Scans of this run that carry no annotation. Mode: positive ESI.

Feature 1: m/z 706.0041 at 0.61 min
84.0796,76|269.8673,94|321.2097,94|353.9495,57|417.9707,59|435.9829,119|497.9988,57|512.8640,59|553.6110,78|578.0809,65|582.0177,86|588.9045,59|601.8977,51|602.0287,164|603.0287,70|603.0726,62|611.2756,43|623.0400,51|630.3525,86|643.8782,54|644.0095,1000|644.1069,62|644.1802,51|645.0126,124|685.9861,54

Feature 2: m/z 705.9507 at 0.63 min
288.9326,65|312.8069,69|339.2274,117|341.8827,69|353.9570,86|393.1840,72|562.0076,55|587.2593,100|602.0297,69|603.0164,62|620.6147,58|642.7184,110|644.0062,1000|645.9893,62|685.9872,117|686.9858,69|703.9923,55

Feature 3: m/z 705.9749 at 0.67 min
180.9675,49|210.9250,39|248.9139,35|266.9245,27|274.9307,39|310.9832,27|353.9588,32|355.1021,66|412.9678,44|460.7858,34|517.9971,32|545.8655,34|582.0046,54|587.9521,41|601.9976,27|643.9192,41|644.0087,1000|645.0112,147|645.9967,54|686.9640,39|689.9996,37

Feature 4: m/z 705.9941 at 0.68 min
90.9772,69|231.8503,62|232.9211,59|269.9976,66|306.9319,85|309.9594,66|331.9427,89|371.9407,52|423.2696,128|461.1434,82|467.9433,59|499.1344,95|510.8748,62|517.9883,62|519.9953,62|537.9429,92|540.0308,75|542.9941,75|566.4584,108|602.0364,69|603.0232,56|644.0077,1000|645.0372,174|646.0363,72|659.4944,59|677.9800,59|683.8884,62|705.9882,406

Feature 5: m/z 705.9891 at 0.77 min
83.0196,68|84.0557,72|333.8015,37|455.9876,33|514.8536,47|517.9951,37|539.6713,43|562.0007,41|588.7811,82|593.9618,53|601.3112,39|602.0212,51|606.6918,45|608.9044,49|634.2324,66|644.0123,1000|645.0078,166|645.0507,49|646.0160,39|685.9688,74|686.6238,51|686.9786,35|705.9832,563

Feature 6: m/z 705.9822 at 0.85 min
83.0137,54|119.8992,44|163.0341,54|208.9194,42|225.9350,44|274.9275,48|275.9067,59|288.9281,48|290.0058,48|300.8375,73|334.1579,63|338.2008,54|395.9545,84|413.9770,50|428.1413,38|462.9117,48|470.1919,59|477.9774,38|544.1772,54|562.8173,38|571.9472,63|575.0455,44|583.0183,42|587.8678,69|620.7042,38|644.0093,1000|645.0121,109|705.9821,452

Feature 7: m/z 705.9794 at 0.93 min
83.0179,89|245.9332,44|317.7932,60|334.8781,62|378.9265,78|380.8711,73|396.9124,49|477.4458,94|489.9298,78|536.3384,62|540.9938,55|556.8164,49|573.9675,42|574.8359,44|582.0167,42|593.9675,47|602.0204,240|603.0080,42|620.9000,55|622.0339,44|628.6094,49|637.9775,49|644.0099,1000|645.0145,52|645.0479,57|646.0209,44|705.9841,873

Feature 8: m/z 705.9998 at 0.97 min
129.0479,41|131.9552,50|224.9193,47|254.9282,41|266.9273,52|266.9810,40|269.9363,34|294.8000,31|351.9511,41|389.9153,32|476.7750,29|497.1664,31|502.6646,41|535.9561,32|562.7656,49|601.9848,40|602.0323,83|609.1563,29|644.0091,1000|644.8875,40|645.0081,239|649.4276,29|657.7742,34|685.0425,36|685.9610,54|686.9746,40|703.9865,36

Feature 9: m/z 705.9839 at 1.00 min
84.9585,76|206.9723,63|212.9134,67|269.9365,83|287.9473,76|349.9181,60|439.1096,57|453.9762,73|492.0107,76|498.9975,95|519.9880,73|545.7228,57|586.2259,57|602.0214,114|608.7547,70|611.9849,70|620.7236,60|622.0281,95|624.0376,83|644.0129,1000|645.0119,127|646.0321,76|647.9266,51|651.0409,76|663.6707,57|686.9485,57|705.9920,324

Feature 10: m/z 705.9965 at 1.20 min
84.9580,115|232.9115,41|265.9447,54|378.3168,97|413.9754,79|417.7186,62|449.7897,41|496.9964,79|527.3448,41|538.3191,82|542.9158,64|562.0180,51|582.0215,62|597.9600,54|602.0258,82|602.0674,41|612.7562,51|625.9498,133|643.8885,87|644.0083,1000|644.9832,126|645.0152,144|645.3953,59|646.0031,69|657.7817,54|661.7732,87|678.0050,49|705.9861,310

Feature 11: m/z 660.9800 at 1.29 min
125.0304,625|135.0041,675|191.0514,1000|293.9588,625|294.8067,475|320.7804,575|394.8254,850|398.9060,575|455.0191,900|548.3403,625|558.6730,400|561.8006,400|599.4862,400|660.9718,400

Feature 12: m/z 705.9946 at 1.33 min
206.9566,58|292.9796,38|303.8924,42|309.3014,69|393.9757,51|394.7090,60|415.8682,49|447.9257,44|460.9090,51|465.7578,56|485.7536,44|518.0107,64|518.7807,60|536.2233,98|602.0150,198|608.7644,67|617.9709,40|630.9731,38|638.3907,40|641.8002,40|644.0138,1000|645.0208,93|677.9977,73|705.9845,393

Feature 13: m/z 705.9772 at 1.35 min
80.9440,44|83.0188,32|89.1029,53|204.9710,41|215.0465,47|223.9018,34|266.9857,29|360.7524,53|374.1548,39|393.9663,27|427.9220,32|440.8199,34|453.9808,31|466.2264,29|489.8341,34|517.9953,53|582.0292,27|585.1475,32|602.0203,36|603.0220,41|622.1418,41|643.9019,41|644.0126,1000|645.0127,225|663.1157,32|685.9802,37|705.9832,469

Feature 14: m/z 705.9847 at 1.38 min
298.8564,52|301.2000,39|311.9442,45|331.9522,39|350.9457,37|395.9696,41|405.9035,37|432.9570,52|435.9949,43|457.7406,45|517.9844,47|575.9950,39|589.0624,41|599.8824,52|602.0261,206|603.0227,88|616.3287,69|644.0132,1000|644.2021,69|645.0078,241|645.9956,49|648.3895,90|649.8107,45|652.7344,43|665.9138,41|685.9785,135|689.0043,41|705.9854,378

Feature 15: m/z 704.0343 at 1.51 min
296.9321,72|309.9503,76|337.8864,69|341.1281,53|391.9701,76|423.7692,66|475.9911,56|490.4378,69|538.2824,56|539.8552,122|602.0128,135|623.0305,59|644.0093,1000|644.8694,59|645.0180,155|645.9884,66|659.4599,66|685.9925,95|696.5692,66

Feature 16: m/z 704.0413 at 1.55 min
84.0792,46|251.9291,64|274.9340,44|317.9354,42|319.0269,54|323.9316,44|350.8594,42|351.9413,64|370.9237,60|373.8954,62|405.9114,44|424.8155,32|458.0064,44|525.7176,42|599.0024,40|602.0327,129|618.4803,60|622.6977,56|638.6737,32|643.8231,38|643.9027,40|644.0104,1000|645.0304,121|646.0085,36|648.8057,44|670.0627,44|678.9554,46|683.7591,32

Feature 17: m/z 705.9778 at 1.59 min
84.9623,79|231.9328,79|244.9413,72|254.9039,83|356.8142,124|358.9061,76|436.7566,55|455.9879,190|477.5342,65|493.9258,97|525.6277,114|535.2178,93|553.0154,76|583.0151,72|602.0137,169|603.0185,83|606.7482,69|622.0099,86|625.7328,62|639.9663,83|640.8342,69|643.9031,62|644.0067,1000|645.0186,55|646.0222,107|705.9779,490

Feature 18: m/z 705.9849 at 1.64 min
87.0933,62|88.1064,104|183.9483,62|227.9208,66|287.9437,69|288.9464,69|302.3769,62|312.9473,76|316.9430,83|464.8469,76|538.8079,83|594.0892,83|602.0336,55|606.1882,86|609.8291,66|628.8715,59|638.0309,62|643.7474,59|643.8831,83|644.0109,1000|645.0118,90|705.9805,495

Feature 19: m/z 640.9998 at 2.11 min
181.9515,400|186.9867,383|229.9153,533|285.9932,450|342.0123,267|353.4350,533|367.9103,483|415.9650,500|420.4316,617|430.8158,400|455.9821,350|468.9635,533|474.4111,417|478.8450,433|485.7533,550|511.4204,483|519.8995,300|524.1696,583|551.9885,350|557.9034,350|563.0203,300|571.8221,283|582.0251,783|592.4839,383|602.0144,1000|603.0107,383|641.0035,917

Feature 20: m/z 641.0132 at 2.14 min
176.0295,230|242.0289,175|332.0440,135|364.7817,238|378.8772,143|383.1193,357|387.0170,182|395.1658,175|396.3681,190|472.8897,127|478.0126,182|499.9756,341|506.9887,175|520.2039,317|549.0374,167|573.3182,190|578.8240,135|582.0135,341|600.9948,135|602.0104,437|619.9741,127|622.0225,135|623.8558,167|641.0062,1000

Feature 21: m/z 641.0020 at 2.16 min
167.9390,517|266.9893,483|367.8540,276|435.9760,345|479.2734,604|508.9198,379|522.0087,328|541.0043,431|542.0223,276|548.5055,276|549.6464,414|559.4190,310|579.7111,483|582.0099,621|596.7363,293|602.0398,414|614.9485,276|641.0043,1000

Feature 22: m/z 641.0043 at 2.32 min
205.0943,358|247.9313,263|250.8588,189|255.9876,242|263.1537,274|304.0327,221|304.9843,179|321.2148,232|352.0172,189|355.9507,253|371.9336,179|444.7239,189|495.0903,200|526.9276,253|529.9536,284|542.0131,179|551.9473,221|556.2236,189|575.8869,316|582.0286,221|582.8591,347|583.0125,168|602.0317,1000|603.0234,379|619.9661,179

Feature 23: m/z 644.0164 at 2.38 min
117.9981,60|145.0477,41|159.0610,45|168.9696,45|192.9466,60|269.9304,54|274.0594,58|286.9323,43|288.9264,37|343.2222,50|370.8818,41|392.8801,52|430.9060,37|457.9809,70|509.1367,39|540.3384,50|559.8843,39|572.7656,43|575.1793,41|575.3933,62|580.9546,39|585.9633,39|601.9514,45|605.7623,72|640.9985,248|641.5154,39|642.4891,50|644.0110,1000

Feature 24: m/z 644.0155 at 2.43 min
129.0460,89|207.9793,64|210.9189,55|281.8816,89|288.9325,50|335.0641,44|344.9625,50|354.9330,91|355.9671,61|364.9888,50|473.9972,69|514.9648,53|525.1325,50|534.6773,50|548.2511,97|561.3073,61|563.8623,66|582.0050,78|585.7957,53|602.0261,211|603.0223,111|622.0535,72|623.4886,53|637.9929,91|641.0082,352|641.5059,125|641.9995,75|644.0090,1000

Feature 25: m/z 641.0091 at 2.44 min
159.0074,243|290.8349,187|352.9420,234|384.9265,327|405.1117,159|463.7865,271|463.9293,234|474.9518,168|540.0008,178|548.8563,215|550.0563,150|555.8680,159|561.9824,196|570.9208,308|582.0170,411|582.1469,224|592.1577,318|597.1205,159|597.6583,196|602.0164,766|603.9685,150|622.0156,215|641.0040,1000

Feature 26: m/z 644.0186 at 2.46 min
175.1181,212|194.8770,271|229.0281,341|256.9861,294|296.9362,283|308.9888,212|332.2635,271|391.9733,200|393.9722,235|405.0493,318|454.9984,235|455.9925,294|496.9857,235|505.0697,271|542.0162,212|542.9473,388|597.9959,353|601.8827,271|602.0010,188|603.0201,365|618.8741,283|621.0601,212|631.9577,247|641.0044,1000

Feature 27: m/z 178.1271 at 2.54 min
84.9546,322|91.0548,500|119.0474,1000|120.8910,357|159.0049,465

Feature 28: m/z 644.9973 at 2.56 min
186.9081,878|212.9351,610|274.8922,659|325.8215,512|376.8872,390|433.7320,1000|449.0306,659|462.0396,488|472.9566,439|475.9881,537|507.9084,463|547.5849,805|561.7120,488|584.0615,659|641.4951,585|642.9836,512

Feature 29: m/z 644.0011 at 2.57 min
192.8943,375|244.1656,375|250.9094,375|280.1190,375|287.9373,359|297.9888,266|333.9189,375|373.0124,312|393.9704,422|406.8787,422|413.0617,625|413.7889,391|469.8702,391|481.9528,406|501.3000,516|530.7142,281|537.9958,469|539.1013,281|555.0341,469|557.9748,438|566.4395,359|580.9817,344|582.0162,312|599.9584,297|602.0266,1000|641.0021,766|641.5007,578|641.7549,297

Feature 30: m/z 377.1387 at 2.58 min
95.0484,561|113.0584,756|119.9623,610|147.9469,585|158.1092,975|165.9657,512|170.9260,610|200.9177,731|212.9292,829|224.9427,658|240.1846,561|245.9897,390|248.9201,634|259.0869,390|281.9375,585|283.9711,1000|285.9251,585|299.8743,536|311.9512,634|319.1275,536|333.0636,415|335.8719,439|343.0090,439|346.9561,488

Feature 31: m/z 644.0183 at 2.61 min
85.0999,375|125.0309,375|164.9546,318|200.9795,364|232.9112,296|243.0900,227|306.6715,261|316.9806,307|326.9632,239|351.9882,296|359.8522,409|373.0630,239|376.9220,227|420.1107,182|432.8820,205|466.8137,205|478.0075,273|481.1361,205|524.4702,205|577.2558,273|580.0798,352|581.5934,239|599.9459,216|602.0306,1000|610.0413,205|640.9938,671|641.4951,432|642.0161,239

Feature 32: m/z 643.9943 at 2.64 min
140.9130,303|212.9161,229|228.9106,183|251.9539,183|263.9880,193|288.8893,193|389.3333,202|408.0508,156|409.2261,174|435.8892,183|470.0333,183|470.9287,147|502.6852,284|529.2043,229|540.9932,183|560.7755,174|602.0179,339|621.9659,174|637.9807,321|641.0034,1000|641.4792,183|642.0243,202

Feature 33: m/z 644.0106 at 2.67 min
104.9720,73|241.9448,64|252.8800,83|316.9367,77|317.1945,115|330.9974,61|331.9470,73|355.2890,89|391.9868,61|410.2432,67|452.0796,77|520.4071,80|528.8073,57|537.0366,96|554.8867,83|561.0351,51|563.0345,93|563.0870,51|574.3828,70|596.9380,77|601.9972,288|611.7354,70|640.9041,70|640.9986,345|644.0107,1000

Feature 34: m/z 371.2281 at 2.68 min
89.0569,212|129.0497,235|133.0851,1000|167.0940,212|168.0027,376|175.9607,353|177.1114,224|195.1091,212|197.9643,494|219.2030,259|227.9231,353|243.0815,224|247.9312,271|268.1859,494|282.1069,471|285.9510,318|293.1535,424|297.9932,259|299.9912,282|313.9442,212|331.1722,412|331.9926,318|339.7196,482|341.1012,247|349.0181,365|355.9487,235|369.2131,282|371.2232,612

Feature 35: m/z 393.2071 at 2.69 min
142.0133,62|249.0214,53|249.1585,59|264.9761,101|306.0942,59|311.1821,59|311.9547,50|321.9095,83|328.9175,47|335.1413,59|362.0275,86|365.8620,62|390.7829,68|393.2105,1000

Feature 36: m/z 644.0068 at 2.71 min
190.9254,74|268.8943,81|291.0407,64|318.8999,57|386.7894,64|390.0658,54|397.9609,54|414.9595,97|430.5298,87|442.8027,97|451.3349,87|475.9901,91|490.7446,54|518.0012,77|518.3542,54|539.9907,54|563.0136,70|581.2193,67|582.0087,60|582.3611,74|602.0109,188|602.9977,97|608.4017,101|641.0068,248|641.9990,104|644.0084,1000

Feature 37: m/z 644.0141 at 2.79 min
85.0476,49|206.9676,47|225.8877,36|249.9265,41|267.9385,43|279.8551,36|329.0565,56|331.8109,60|350.1863,52|350.8360,45|352.9262,58|392.8445,41|411.4774,43|484.9468,37|496.6697,41|497.5046,45|522.8807,41|573.9828,41|602.0245,105|622.0432,58|622.7297,52|622.9932,43|640.3661,58|640.9374,54|640.9963,238|641.5074,88|642.0067,45|644.0103,1000

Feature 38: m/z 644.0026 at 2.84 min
195.0188,50|218.9158,55|317.3377,83|360.9154,66|400.9861,43|442.7907,78|482.4450,71|511.9891,47|518.0009,38|519.0055,43|521.9892,38|529.8726,43|532.8563,50|544.8803,52|564.9672,45|599.9492,43|602.0236,104|602.1114,40|603.0258,85|622.0116,59|641.0104,358|641.5240,64|644.0105,1000

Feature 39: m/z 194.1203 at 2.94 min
89.0577,270|110.9711,300|114.0498,240|119.0855,330|129.0676,260|130.9897,190|133.0868,590|135.0407,1000|135.0670,310|136.0396,160|137.0566,320|142.9758,170|149.9865,280|151.9353,170|165.0406,480|169.9707,300|170.0666,410|170.9718,540|171.0149,260|172.9937,330|177.0201,230|181.0579,300|183.0142,540|186.9262,200|188.9282,370|188.9692,240

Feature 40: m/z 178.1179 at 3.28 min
97.9898,92|118.0033,117|118.0619,82|119.0458,184|133.0995,142|135.9572,51|155.9703,70|167.0277,79|178.1211,1000

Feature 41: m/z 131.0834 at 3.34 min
86.0958,269|88.0006,52|113.9608,67|116.0583,135|116.9863,70|131.0825,1000

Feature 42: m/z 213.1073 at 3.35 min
93.0699,57|108.0845,55|135.1221,112|143.9948,47|173.0548,65|177.1259,57|188.9174,52|195.1156,102|213.1078,1000

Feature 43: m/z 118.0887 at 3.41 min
115.0488,1000

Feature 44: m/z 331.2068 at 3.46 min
157.0820,40|186.9902,72|189.0194,56|205.9456,32|220.9094,50|222.9268,34|227.2035,62|247.0541,42|248.0517,36|268.9772,78|285.8750,32|289.0653,50|290.1974,64|291.0251,58|292.7779,32|323.0182,42|329.1967,169|329.6529,60|331.2113,1000

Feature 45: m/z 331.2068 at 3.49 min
99.9840,22|125.0723,32|215.9207,23|224.9270,24|239.9849,24|264.0263,19|272.8737,16|285.0782,26|291.0087,16|307.2222,30|307.9704,20|309.0943,20|313.1901,22|318.9973,23|329.1889,158|331.2090,1000

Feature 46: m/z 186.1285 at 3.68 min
75.0220,120|83.9408,84|84.9588,89|97.9663,73|99.0625,52|105.9294,52|106.9353,60|114.9680,44|122.0684,73|127.0927,131|131.9672,89|145.1041,141|158.0064,44|159.0049,50|162.1014,68|163.1109,1000|164.1184,139|167.1062,71|181.1242,120|182.1101,50

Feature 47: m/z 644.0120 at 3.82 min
139.9732,78|264.8851,61|280.9826,58|295.0136,55|332.9012,58|374.8936,58|384.9701,78|393.9829,74|469.2018,52|496.0563,58|515.0387,68|517.9999,58|525.2621,100|526.4261,110|527.0850,55|534.9461,58|535.0037,58|551.6946,74|559.9496,68|587.8626,104|587.9168,117|592.9240,120|596.9844,65|640.9669,97|641.0190,136|641.5062,149|644.0093,1000

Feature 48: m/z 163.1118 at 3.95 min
79.0174,1000|85.0981,474|107.0713,491|110.0394,404|114.9467,281|122.9556,368|129.0396,438|131.0511,456|134.0684,298|137.0505,597|138.9586,368|140.0569,526|149.0630,684|163.1133,579

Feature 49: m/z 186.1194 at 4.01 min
77.0041,70|93.0357,29|95.0168,42|117.0750,23|121.0991,29|123.0622,29|127.0902,284|127.9714,34|128.0960,29|130.0108,27|136.0838,56|140.9900,23|141.9606,47|143.9592,29|143.9936,38|144.9655,22|144.9943,33|145.1027,214|163.1136,1000|164.1176,35|166.0341,46|169.9721,30|172.1928,43|181.1241,171|181.9524,70

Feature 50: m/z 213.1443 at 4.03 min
99.9732,72|127.0899,64|146.0013,72|184.9627,64|188.9797,54|194.9448,108|195.1222,64|199.9975,62|213.1432,1000

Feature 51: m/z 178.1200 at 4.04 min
91.0525,56|97.9915,122|119.0504,167|121.0602,61|121.9767,47|136.9286,136|140.9893,50|159.0022,44|160.0780,64|174.9817,72|178.1208,1000

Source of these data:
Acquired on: maXis
Study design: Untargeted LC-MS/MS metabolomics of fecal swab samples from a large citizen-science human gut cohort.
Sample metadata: run type: blank
Study: AmericanGut3K dataset
